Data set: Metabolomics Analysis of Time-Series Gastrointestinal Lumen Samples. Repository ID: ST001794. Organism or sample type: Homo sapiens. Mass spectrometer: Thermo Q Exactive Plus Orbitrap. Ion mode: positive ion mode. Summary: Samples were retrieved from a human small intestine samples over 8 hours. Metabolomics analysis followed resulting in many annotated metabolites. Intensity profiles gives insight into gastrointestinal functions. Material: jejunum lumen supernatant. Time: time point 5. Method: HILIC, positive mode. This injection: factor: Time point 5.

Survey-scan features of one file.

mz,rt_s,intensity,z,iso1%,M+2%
115.039,513,3.2e5,-,-,-
206.103,513,3.2e5,-,-,-
347.193,513,2.9e5,-,-,-
271.082,513,2.6e5,-,-,-
508.241,513,2.3e5,-,-,-
387.162,513,1.9e5,-,-,-
289.093,514,2.2e6,1,14,-
198.098,514,1.9e6,1,8,-
259.082,514,1.3e6,1,11,-
69.034,514,1.1e6,-,-,-
307.103,514,9.0e5,1,11,-
527.160,514,8.2e5,1,29,-
109.029,514,6.9e5,-,-,-
90.036,514,6.6e5,-,-,-
342.140,514,6.2e5,1,20,-
214.036,514,5.2e5,-,-,-
90.038,514,4.1e5,-,-,-
277.092,514,3.5e5,-,-,-
81.034,514,2.7e5,-,-,-
373.282,514,2.6e5,-,-,-
274.093,514,1.9e5,-,-,-
262.141,514,2.6e5,-,-,-
168.066,514,2.3e5,-,-,-
77.039,515,1.8e6,-,-,-
316.151,515,7.1e5,-,-,-
317.183,515,3.5e5,-,-,-
449.226,515,2.4e5,-,-,-
318.167,515,2.0e5,-,-,-
707.223,515,6.7e5,1,32,-
91.275,515,3.2e5,-,-,-
114.111,515,2.9e5,-,-,-
91.276,515,2.0e5,-,-,-
115.123,516,1.1e6,-,-,-
122.097,516,8.2e5,-,-,-
381.080,516,7.3e5,-,-,-
310.141,516,5.7e5,-,-,-
274.140,516,3.9e5,-,-,-
191.103,516,6.8e5,-,-,-
359.241,516,2.2e5,-,-,-
72.081,517,1.5e6,-,-,-
